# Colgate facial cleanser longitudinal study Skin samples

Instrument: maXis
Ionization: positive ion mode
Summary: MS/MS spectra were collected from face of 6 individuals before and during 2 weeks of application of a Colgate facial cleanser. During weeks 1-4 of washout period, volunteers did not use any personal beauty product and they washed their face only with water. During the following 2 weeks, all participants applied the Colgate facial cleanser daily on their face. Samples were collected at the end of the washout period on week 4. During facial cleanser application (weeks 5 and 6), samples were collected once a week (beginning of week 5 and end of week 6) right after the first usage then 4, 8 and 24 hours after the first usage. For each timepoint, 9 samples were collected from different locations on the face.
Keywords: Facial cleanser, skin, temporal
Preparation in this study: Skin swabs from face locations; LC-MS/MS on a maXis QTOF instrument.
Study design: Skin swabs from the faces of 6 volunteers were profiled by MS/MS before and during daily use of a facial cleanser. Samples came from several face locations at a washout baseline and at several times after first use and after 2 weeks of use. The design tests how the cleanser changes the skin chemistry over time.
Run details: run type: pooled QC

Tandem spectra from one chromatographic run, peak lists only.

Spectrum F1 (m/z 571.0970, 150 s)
strong (>30%): 301.073
medium (5-30%): 293.013 302.077
weak (<5%): 303.069

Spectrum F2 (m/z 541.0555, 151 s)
strong (>30%): 271.029
medium (5-30%): 156.011 272.031 157.022
weak (<5%): 451.487 260.947 301.075 340.925 247.927 276.142 395.484 268.171 293.014 348.890

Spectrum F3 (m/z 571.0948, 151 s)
strong (>30%): 301.073
medium (5-30%): 293.016 411.025 339.111 302.072 303.062 468.867 371.021 394.297 207.996 273.036 279.097
weak (<5%): 271.030 342.093

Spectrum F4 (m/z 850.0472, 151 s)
strong (>30%): 808.001 850.049
medium (5-30%): 675.995 809.001 563.977 299.924 301.073 319.941 359.937 243.937
weak (<5%): 695.991 317.957 809.986 431.955

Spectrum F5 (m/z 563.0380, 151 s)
strong (>30%): 293.017
medium (5-30%): 295.148 293.102 307.143 294.015 343.218 295.198 522.501 179.103 225.043 424.448 293.066 211.027 496.906

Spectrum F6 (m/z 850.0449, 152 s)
strong (>30%): 808.004 850.048
medium (5-30%): 809.009 675.988 299.929 543.955
weak (<5%): 319.939 320.921 451.946 655.967 696.015 563.976 244.930 308.958

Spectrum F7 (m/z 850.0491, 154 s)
strong (>30%): 808.003 850.051 809.007
medium (5-30%): 675.992 245.937 236.960 411.945 319.936 388.999 635.979 225.928 655.966 227.930 451.952

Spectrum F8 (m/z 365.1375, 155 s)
strong (>30%): 365.136
medium (5-30%): 172.955 339.213 286.940 363.190 94.086 215.015 317.141

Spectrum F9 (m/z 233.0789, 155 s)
strong (>30%): 233.080

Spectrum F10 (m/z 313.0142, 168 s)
strong (>30%): 313.015 184.009 149.053
medium (5-30%): 235.241 120.044 159.980 262.057 271.272 289.158 184.996 247.030
weak (<5%): 311.251 272.168

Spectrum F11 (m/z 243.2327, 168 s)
strong (>30%): 243.236
medium (5-30%): 93.073 107.087 103.079 136.932 206.203 191.053 200.198 217.001

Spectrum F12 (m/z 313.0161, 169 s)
strong (>30%): 313.015 184.008 149.060
medium (5-30%): 174.051 97.065 285.119 254.262 282.246 293.206 296.192 185.005 249.031 291.073 120.044

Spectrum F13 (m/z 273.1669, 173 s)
strong (>30%): 273.166
medium (5-30%): 190.048 153.090 147.118 243.246 136.014 213.110 252.005 213.208

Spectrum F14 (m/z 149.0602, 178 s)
strong (>30%): 149.059
medium (5-30%): 121.027

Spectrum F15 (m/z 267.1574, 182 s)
strong (>30%): 219.209 249.143 139.076 107.080 251.238 195.172 253.024 205.123 245.112

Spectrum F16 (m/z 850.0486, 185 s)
strong (>30%): 807.998 850.048
medium (5-30%): 809.009 675.981 543.958 563.966 245.944
weak (<5%): 810.007 451.958 230.931 452.938 225.928 655.965 693.988

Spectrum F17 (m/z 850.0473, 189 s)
strong (>30%): 808.003 850.051
medium (5-30%): 809.005 451.951 675.975
weak (<5%): 199.096 543.951 563.963 359.957 227.933 431.951 655.970 388.999 238.952

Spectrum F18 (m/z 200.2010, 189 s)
strong (>30%): 200.199
medium (5-30%): 125.098 181.053

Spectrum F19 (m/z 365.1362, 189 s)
strong (>30%): 365.133
medium (5-30%): 153.095 340.223 363.261 261.174 107.089 324.909 333.249 363.213 306.249 303.184 137.034 252.872
weak (<5%): 323.008

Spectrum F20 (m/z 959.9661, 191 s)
strong (>30%): 957.991 959.960
medium (5-30%): 825.962 454.344 677.978 370.932 313.203 645.304 769.958 576.249 713.948 845.069 599.948 795.911

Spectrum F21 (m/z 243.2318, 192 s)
strong (>30%): 243.234
medium (5-30%): 227.043 103.069 178.958 226.176 223.205 209.152

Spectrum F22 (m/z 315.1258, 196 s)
strong (>30%): 149.059
medium (5-30%): 299.151 225.146 253.182 256.280 206.034

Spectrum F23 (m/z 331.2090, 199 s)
strong (>30%): 331.212
medium (5-30%): 149.060 99.044 251.083 150.061 312.296 329.193 239.231 246.859

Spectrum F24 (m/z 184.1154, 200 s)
strong (>30%): 184.116 161.100
medium (5-30%): 165.088 117.978 113.967 83.088 81.067 179.110 181.126 153.054 179.979 159.964 162.104

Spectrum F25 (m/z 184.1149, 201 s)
strong (>30%): 184.117
medium (5-30%): 143.089 159.973 161.099 162.101 123.045 163.118 170.056 161.976 177.969 97.968 101.986 180.111 180.019

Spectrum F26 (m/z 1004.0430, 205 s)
strong (>30%): 943.993
medium (5-30%): 302.930 295.017 442.156 518.997 187.108 300.135 333.060 430.901 753.746 367.047 565.962 945.018 645.261

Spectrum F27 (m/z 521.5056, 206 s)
strong (>30%): 333.061
medium (5-30%): 451.922 195.048 333.199 337.097 345.192 403.946 293.182 433.934 480.470

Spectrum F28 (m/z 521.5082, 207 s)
strong (>30%): 333.064 507.512 433.945
medium (5-30%): 259.076 313.204 353.195 498.492 332.989 397.890 281.090 385.059 227.031 498.018 321.935

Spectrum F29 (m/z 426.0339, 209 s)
strong (>30%): 426.034 156.015
medium (5-30%): 247.047 198.074 158.015 311.018 249.184 358.237 116.028 339.074 248.056 167.101 330.036 339.188

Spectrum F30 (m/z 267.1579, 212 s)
strong (>30%): 267.155
medium (5-30%): 97.104 163.080 207.071 244.914 255.057 195.184 231.142 100.110 83.084 251.227 153.133
weak (<5%): 223.084
